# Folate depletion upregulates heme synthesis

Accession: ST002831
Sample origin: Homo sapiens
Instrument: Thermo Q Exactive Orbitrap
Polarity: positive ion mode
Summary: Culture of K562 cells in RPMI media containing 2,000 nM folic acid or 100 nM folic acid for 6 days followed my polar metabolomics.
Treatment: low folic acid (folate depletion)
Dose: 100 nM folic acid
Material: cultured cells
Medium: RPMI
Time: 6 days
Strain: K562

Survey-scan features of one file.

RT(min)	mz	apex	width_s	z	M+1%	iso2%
1.65	790.535	1.7e6	15	1	48	-
1.65	862.631	1.7e6	13	1	45	-
1.65	770.604	1.6e6	17	1	39	-
1.65	800.615	1.6e6	15	1	62	-
1.65	830.568	1.6e6	15	1	41	-
1.65	768.588	1.6e6	15	-	-	-
1.65	87.398	1.5e6	9	-	-	-
1.69	760.584	2.2e8	17	1	47	12
1.69	732.554	5.2e7	17	1	45	-
1.69	758.569	4.9e7	15	1	46	-
1.69	706.538	1.7e7	17	1	43	10
1.69	780.553	9.4e6	15	1	51	-
1.69	84.509	9.3e6	15	-	-	-
1.69	746.569	8.2e6	17	1	45	12
1.69	184.073	8.0e6	17	1	7	-
1.69	149.023	6.6e6	13	1	9	-
1.69	730.538	5.2e6	15	1	49	-
1.69	84.507	4.8e6	17	-	-	-
1.69	772.584	4.5e6	17	1	52	-
1.69	704.523	4.3e6	15	1	46	-
1.69	84.620	4.1e6	13	-	-	-
1.69	756.553	3.9e6	15	1	51	-
1.69	718.574	2.9e6	17	1	47	21
1.69	718.537	2.4e6	19	1	53	-
1.69	384.772	2.2e6	13	-	-	-
1.69	754.537	1.9e6	15	1	40	-
1.69	84.285	1.9e6	15	-	-	-
1.69	804.553	1.7e6	15	1	56	-
1.69	125.000	1.7e6	13	-	-	-
1.69	720.552	1.6e6	17	1	43	-
1.72	338.342	5.1e6	15	1	25	-
1.72	678.506	2.1e6	15	1	37	-
1.72	716.559	1.7e6	15	1	38	-
1.72	256.850	1.6e6	11	3	58	-
1.76	393.286	3.0e7	15	1	23	3
1.76	376.259	1.5e7	15	1	22	4
1.76	703.574	1.3e7	19	1	44	10
1.76	421.317	7.2e6	13	1	23	3
1.76	449.349	5.2e6	13	1	31	-
1.76	701.558	3.1e6	19	1	36	-
1.76	675.543	1.5e6	17	1	35	-
1.80	243.183	2.0e6	13	2	24	-
1.83	421.145	3.7e6	11	-	-	-
1.83	84.620	3.4e6	17	-	-	-
1.83	171.029	2.3e6	11	-	-	-
1.83	376.087	1.5e6	11	-	-	-
1.87	524.372	6.6e6	17	1	31	6
1.87	522.356	4.4e6	17	1	32	-
1.87	433.145	3.6e6	11	-	-	-
1.90	416.119	3.7e7	9	1	19	3
1.90	388.087	2.9e7	9	1	17	3
1.90	371.061	1.6e7	9	1	16	-
1.90	496.340	7.8e6	17	1	26	-
1.90	302.087	5.5e6	11	1	14	-
1.90	228.196	4.5e6	17	1	15	-
1.90	365.155	2.6e6	11	-	-	-
1.90	320.097	2.1e6	13	-	-	-
1.90	288.290	2.0e6	24	1	21	-
1.94	198.040	1.3e7	11	1	9	-
1.94	217.107	9.8e6	11	1	9	-
1.94	232.082	4.0e6	15	-	-	-
1.94	202.071	3.3e6	13	-	-	-
1.94	463.156	2.5e6	11	-	-	-
1.94	364.124	2.3e6	15	-	-	-
1.94	400.087	2.1e6	11	-	-	-
1.94	169.086	1.9e6	11	-	-	-
1.94	173.081	1.9e6	11	-	-	-
1.94	337.160	1.7e6	11	-	-	-
1.94	221.066	1.7e6	9	-	-	-
1.94	211.072	1.7e6	37	-	-	-
1.97	248.076	5.6e7	11	1	10	-
1.97	293.134	1.1e7	11	1	13	-
1.97	225.087	8.1e6	11	1	12	-
1.97	186.076	3.9e6	11	-	-	-
1.97	256.045	3.5e6	11	-	-	-
1.97	197.056	2.1e6	11	-	-	-
1.97	133.050	2.0e6	11	-	-	-
1.97	225.196	2.0e6	15	-	-	-
1.97	251.185	1.9e6	11	-	-	-
1.97	295.211	1.8e6	11	-	-	-
1.97	360.093	1.6e6	11	-	-	-
2.01	128.034	3.5e7	9	1	5	-
2.01	188.056	2.8e7	9	1	8	-
2.01	100.039	5.5e6	9	-	-	-
2.01	74.097	4.4e6	62	-	-	-
2.01	262.092	2.0e6	15	-	-	-
2.01	401.119	1.8e6	13	-	-	-
2.01	344.098	1.6e6	15	-	-	-
2.05	243.050	3.6e7	11	1	11	-
2.05	283.056	1.8e7	11	1	10	-
2.05	211.024	1.5e7	11	1	10	-
2.05	320.134	1.5e7	11	1	15	-
2.05	183.029	6.7e6	11	-	-	-
2.05	275.076	5.7e6	9	-	-	-
2.05	190.071	5.2e6	9	-	-	-
2.05	288.108	5.0e6	11	-	-	-
2.05	292.103	3.4e6	13	-	-	-
2.05	276.071	2.7e6	11	-	-	-
2.05	151.003	2.7e6	9	-	-	-
2.05	270.061	2.3e6	28	-	-	-
2.05	296.098	2.2e6	9	-	-	-
2.05	296.134	2.2e6	11	-	-	-
2.05	176.092	2.1e6	13	-	-	-
2.05	324.129	1.9e6	9	-	-	-
2.05	233.066	1.9e6	11	-	-	-
2.05	176.056	1.9e6	9	-	-	-
2.05	251.076	1.8e6	11	-	-	-
2.05	237.170	1.8e6	9	-	-	-
2.05	199.060	1.8e6	11	-	-	-
2.05	227.066	1.7e6	9	-	-	-
2.05	362.108	1.7e6	17	-	-	-
2.08	254.066	1.2e7	9	1	11	-
2.08	272.076	1.2e7	9	1	14	-
2.08	309.127	1.1e7	11	1	17	5
2.08	234.097	9.3e6	11	1	10	-
2.08	226.180	6.5e6	9	-	-	-
2.08	240.050	6.1e6	11	-	-	-
2.08	244.191	3.7e6	9	-	-	-
2.08	222.040	3.4e6	9	-	-	-
2.08	239.103	2.7e6	13	-	-	-
2.08	158.045	2.3e6	15	-	-	-
2.08	182.045	2.1e6	13	-	-	-
2.08	257.113	1.8e6	22	-	-	-
2.08	317.134	1.8e6	9	-	-	-
2.08	237.060	1.7e6	9	-	-	-
2.08	289.103	1.6e6	24	-	-	-
2.12	229.035	2.4e7	11	1	9	-
2.12	196.061	4.2e6	13	-	-	-
2.12	168.029	3.6e6	11	-	-	-
2.12	200.056	2.2e6	21	-	-	-
2.12	197.008	2.0e6	9	-	-	-
2.12	153.018	1.9e6	11	-	-	-
2.12	294.082	1.8e6	11	-	-	-
2.12	388.254	1.8e6	11	-	-	-
2.12	318.118	1.5e6	15	-	-	-
2.15	230.066	4.4e8	11	1	10	1
2.15	162.076	6.4e7	11	1	7	-
2.15	256.082	2.0e7	9	1	12	-
2.15	170.045	1.1e7	11	1	7	-
2.15	102.055	1.0e7	11	-	-	-
2.15	306.118	1.0e7	13	1	11	2
2.15	250.092	1.0e7	11	1	8	-
2.15	261.061	8.3e6	13	1	10	-
2.15	192.087	5.0e6	11	-	-	-
2.15	197.092	3.3e6	11	-	-	-
2.15	110.024	3.3e6	11	-	-	-
2.15	136.003	2.8e6	11	-	-	-
2.15	167.045	2.7e6	11	-	-	-
2.15	278.087	2.6e6	19	-	-	-
2.15	252.048	2.6e6	11	-	-	-
2.15	169.097	2.6e6	11	-	-	-
2.15	344.228	2.6e6	9	-	-	-
2.15	206.103	1.9e6	15	-	-	-
2.15	305.134	1.8e6	11	-	-	-
2.15	275.124	1.6e6	13	-	-	-
2.15	216.050	1.5e6	15	-	-	-
2.15	231.063	1.5e6	9	-	-	-
2.19	218.066	4.6e7	11	1	9	-
2.19	312.071	1.2e7	11	1	14	-
2.19	243.098	8.1e6	11	1	12	-
2.19	130.050	7.7e6	9	-	-	-
2.19	332.098	6.9e6	13	1	16	-
2.19	281.134	6.0e6	11	1	11	-
2.19	142.050	5.0e6	11	-	-	-
2.19	186.040	4.2e6	11	-	-	-
2.19	206.066	4.0e6	9	-	-	-
2.19	200.092	2.8e6	11	-	-	-
2.19	232.045	2.5e6	9	-	-	-
2.19	329.087	2.4e6	9	-	-	-
2.19	283.175	2.2e6	9	-	-	-
2.19	300.071	2.1e6	28	-	-	-
2.19	160.061	2.0e6	11	-	-	-
2.19	286.092	1.9e6	17	-	-	-
2.19	377.156	1.6e6	11	-	-	-
2.23	183.077	3.8e7	9	1	9	-
2.23	260.076	1.5e7	11	1	12	-
2.23	259.045	8.4e6	9	1	12	-
2.23	227.019	5.6e6	9	-	-	-
2.23	187.072	5.2e6	11	-	-	-
2.23	155.045	4.6e6	11	-	-	-
2.23	199.108	4.0e6	24	1	14	-
2.23	221.066	4.0e6	15	-	-	-
2.23	336.129	3.6e6	11	-	-	-
2.23	304.103	3.3e6	13	-	-	-
2.23	242.102	2.8e6	9	-	-	-
2.23	300.202	2.0e6	11	-	-	-
2.23	213.040	1.9e6	15	-	-	-
2.23	204.087	1.8e6	19	-	-	-
2.23	155.082	1.8e6	17	-	-	-
2.23	291.071	1.8e6	11	-	-	-
2.23	318.082	1.8e6	11	-	-	-
2.23	362.072	1.7e6	9	-	-	-
2.23	298.092	1.7e6	24	-	-	-
2.23	178.071	1.6e6	24	-	-	-
2.23	288.071	1.6e6	28	-	-	-
2.23	148.097	1.6e6	11	-	-	-
2.23	256.045	1.5e6	9	-	-	-
2.26	358.077	3.3e7	11	1	15	2
2.26	222.097	2.5e7	9	1	10	-
2.26	239.149	5.7e6	9	-	-	-
2.26	213.087	5.5e6	13	1	11	-
2.26	201.040	4.6e6	9	-	-	-
2.26	212.056	4.6e6	30	-	-	-
2.26	274.092	4.1e6	17	-	-	-
2.26	342.119	3.6e6	11	1	11	-
2.26	185.056	3.6e6	11	-	-	-
2.26	528.181	2.7e6	9	-	-	-
2.26	353.117	2.0e6	6	-	-	-
2.26	264.108	2.0e6	13	-	-	-
2.26	236.077	1.9e6	17	-	-	-
2.26	216.087	1.7e6	32	-	-	-
2.30	203.055	5.3e7	13	1	8	1
2.30	185.092	2.2e7	13	1	8	-
2.30	244.082	1.5e7	13	1	10	-
2.30	238.092	1.3e7	13	1	8	-
2.30	175.060	5.3e6	13	-	-	-
2.30	169.061	4.0e6	15	-	-	-
2.30	220.082	3.5e6	28	-	-	-
2.30	266.123	2.3e6	13	-	-	-
2.30	258.097	1.6e6	26	-	-	-
2.30	115.039	1.5e6	13	-	-	-
2.30	290.087	1.5e6	54	-	-	-
2.33	305.050	2.0e7	13	1	11	-
2.33	350.108	1.7e7	15	1	13	3
2.33	143.034	1.4e7	15	1	7	-
2.33	287.040	7.1e6	13	1	12	-
2.33	327.032	3.9e6	13	1	15	-
2.33	283.092	3.0e6	21	-	-	-
2.33	331.114	2.4e6	17	-	-	-
2.37	171.029	3.0e7	15	1	8	-
2.37	214.071	5.4e6	24	1	8	6
2.37	195.123	4.3e6	15	1	9	-
2.37	111.008	3.9e6	15	-	-	-
2.37	248.113	2.9e6	15	1	12	-
2.37	83.013	1.8e6	15	-	-	-
2.40	242.066	1.6e7	24	1	11	-
2.40	215.066	4.2e6	13	1	8	-
2.40	114.092	2.4e6	11	-	-	-
2.40	418.135	1.6e6	11	-	-	-
2.40	390.103	1.6e6	15	-	-	-
2.44	141.066	2.3e7	11	1	7	-
2.44	139.087	6.6e6	13	1	8	-
2.44	157.097	2.5e6	13	-	-	-
2.44	225.040	1.7e6	24	-	-	-
2.44	148.077	1.6e6	11	-	-	-
2.48	199.072	5.5e7	13	1	9	1
2.48	109.040	1.1e7	11	1	4	-
2.48	226.071	5.3e6	24	1	11	-
2.48	181.061	4.4e6	13	1	11	-
2.48	167.082	2.2e6	13	-	-	-
2.48	204.051	2.0e6	15	-	-	-
2.48	320.098	1.8e6	21	1	15	-
2.48	208.061	1.6e6	19	-	-	-
2.51	272.077	1.4e7	17	1	14	-
2.51	104.071	1.2e7	11	1	5	-
2.51	127.087	9.2e6	11	1	6	-
2.51	198.076	4.1e6	17	-	-	-
2.55	246.097	9.5e6	15	1	11	-
2.55	112.039	3.1e6	11	-	-	-
2.55	332.331	2.7e6	47	1	25	-
2.55	144.066	1.9e6	13	-	-	-
2.55	184.061	1.8e6	67	-	-	-
2.55	172.061	1.6e6	32	-	-	-
2.58	376.124	3.3e6	15	1	15	-
2.58	322.113	1.7e6	19	1	18	-
2.58	231.044	1.7e6	17	-	-	-
2.62	125.071	1.2e7	15	1	6	-
2.62	113.035	6.3e6	11	-	-	-
2.62	215.103	5.9e6	17	1	8	-
2.62	259.045	4.6e6	17	1	12	-
2.62	277.055	4.5e6	17	1	12	-
2.62	331.066	3.4e6	13	1	15	-
2.62	227.019	3.1e6	15	1	10	-
2.62	348.093	2.8e6	17	1	13	-
2.62	114.055	2.8e6	13	-	-	-
2.62	248.077	2.5e6	17	-	-	-
2.62	107.061	2.4e6	13	-	-	-
2.62	249.060	1.9e6	13	-	-	-
2.65	127.050	1.0e8	13	1	5	-
2.65	95.024	2.4e7	11	1	4	-
2.65	229.118	1.1e7	17	1	11	-
2.65	228.087	5.2e6	21	1	12	-
2.65	197.092	1.8e6	28	-	-	-
2.69	229.034	8.5e7	15	1	8	1
2.69	247.045	4.2e7	15	1	10	2
2.69	224.077	2.0e7	17	1	7	2
2.69	207.050	1.9e7	17	1	8	2
2.69	189.040	1.8e7	17	1	8	-
2.69	161.045	1.6e7	17	1	6	-
2.69	269.027	1.2e7	15	1	10	-
2.69	292.103	9.4e6	17	1	12	3
2.69	194.081	8.5e6	21	1	12	-
2.69	197.008	7.5e6	15	1	9	-
2.69	101.023	5.5e6	17	-	-	-
2.69	264.071	4.1e6	15	1	11	-
2.69	153.018	3.6e6	17	1	8	-
2.69	141.018	3.2e6	15	-	-	-
2.69	215.019	2.5e6	15	1	10	-
2.69	252.108	2.5e6	24	-	-	-
2.69	169.013	2.3e6	15	-	-	-
2.69	151.097	2.3e6	13	-	-	-
2.69	192.087	2.0e6	13	-	-	-
2.69	133.050	2.0e6	17	-	-	-
2.69	328.066	1.7e6	19	1	18	-
2.69	185.045	1.6e6	19	-	-	-
2.73	171.077	1.1e7	13	1	8	4
2.73	216.050	2.9e6	17	-	-	-
2.73	345.093	2.6e6	19	-	-	-
2.73	234.061	2.3e6	15	-	-	-
2.73	373.124	1.7e6	24	1	15	-
2.76	184.024	1.3e7	15	1	8	-
2.76	155.118	3.4e6	15	-	-	-
2.76	266.087	2.2e6	30	-	-	-
2.76	298.097	2.0e6	15	-	-	-
2.80	224.056	7.1e6	17	1	9	-
2.80	256.082	4.4e6	19	1	10	-
2.80	229.082	4.3e6	21	1	9	-
2.80	222.061	2.1e6	13	-	-	-
2.83	169.097	2.1e7	13	1	9	-
2.83	227.055	1.4e7	17	1	13	-
2.83	209.045	5.0e6	15	1	11	-
2.83	281.063	3.7e6	15	1	12	-
2.83	167.034	2.7e6	17	1	9	-
2.83	225.087	2.5e6	15	1	11	-
2.83	241.071	2.4e6	17	1	10	-
2.83	228.051	2.1e6	19	-	-	-
2.83	111.055	1.9e6	15	-	-	-
2.87	155.082	5.6e7	9	-	-	-
2.87	244.082	5.0e6	17	1	11	-
2.87	304.139	2.3e6	15	1	13	-
2.87	225.064	1.5e6	17	-	-	-
2.87	215.066	1.5e6	21	-	-	-
2.87	266.104	1.5e6	9	-	-	-
2.90	137.071	1.0e7	15	1	8	-
2.90	187.054	3.3e6	15	-	-	-
2.94	134.081	2.5e6	15	-	-	-
2.94	174.040	2.1e6	13	-	-	-
2.94	114.019	1.9e6	13	-	-	-
2.98	83.061	1.8e7	11	1	4	-
2.98	159.029	1.4e7	9	1	6	-
2.98	156.085	5.7e6	15	1	5	14
2.98	169.061	3.6e6	17	1	10	-
2.98	275.040	2.8e6	22	1	12	-
3.05	123.055	1.7e7	22	1	6	-
3.05	90.055	1.0e7	13	1	4	-
3.05	245.113	7.1e6	15	1	12	-
3.05	157.061	7.0e6	17	1	6	-
3.05	139.050	5.2e6	13	1	8	-
3.05	148.097	3.9e6	13	1	6	-
3.08	291.119	1.1e7	26	1	11	2
3.08	176.056	8.5e6	15	1	6	13
3.08	141.102	8.2e6	11	1	8	-
3.08	246.170	3.9e6	15	1	13	-
3.08	130.050	3.7e6	15	-	-	-
3.08	355.064	3.5e6	15	1	20	-
3.08	188.092	2.5e6	17	1	7	-
3.08	204.087	1.7e6	30	-	-	-
3.12	120.066	1.6e7	17	1	5	-
3.12	134.045	6.2e6	11	-	-	-
3.12	103.047	3.6e6	11	-	-	-
3.19	192.087	3.9e7	13	1	8	-
3.19	286.092	1.2e7	17	1	14	-
3.19	102.055	3.7e6	15	1	4	-
3.19	292.106	2.7e6	17	1	7	-
3.23	141.066	2.4e7	11	1	7	-
3.23	198.076	2.1e6	13	-	-	-
3.23	187.024	1.7e6	13	-	-	-
3.23	216.087	1.6e6	30	-	-	-
3.23	259.093	1.5e6	19	1	12	-
3.26	187.071	4.9e6	28	1	8	-
3.26	201.087	3.9e6	15	1	8	-
3.26	172.061	1.8e6	15	-	-	-
3.30	234.097	6.0e6	22	1	11	-
3.30	185.056	3.9e6	15	1	8	11
3.30	127.087	1.9e6	15	-	-	-
3.30	173.056	1.7e6	13	-	-	-
3.37	133.050	3.0e6	9	-	-	-
3.37	272.060	3.0e6	17	-	-	-
3.37	171.029	2.5e6	15	-	-	-
3.37	430.099	2.1e6	15	-	-	-
3.41	326.125	6.7e7	13	1	11	3
3.41	354.157	2.5e7	17	1	13	2
3.41	325.129	1.6e7	15	-	-	-
3.41	353.160	6.4e6	15	-	-	-
3.41	291.088	5.3e6	15	1	14	-
3.41	137.071	4.0e6	13	-	-	-
3.41	315.071	3.0e6	17	1	14	-
3.41	331.081	2.8e6	17	1	17	-
3.41	277.072	2.6e6	15	1	11	-
3.41	139.087	2.6e6	13	-	-	-
3.41	232.082	2.5e6	17	1	11	-
3.41	121.076	2.4e6	22	-	-	-
3.41	484.164	2.3e6	13	-	-	-
3.41	173.042	1.8e6	15	-	-	-
3.44	309.099	1.5e7	15	1	12	2
3.44	203.067	7.7e6	19	1	9	-
3.44	151.060	4.3e6	15	-	-	-
3.44	308.102	3.9e6	12	-	-	-
3.44	248.124	3.1e6	19	1	11	-
3.44	225.040	2.9e6	17	1	10	-
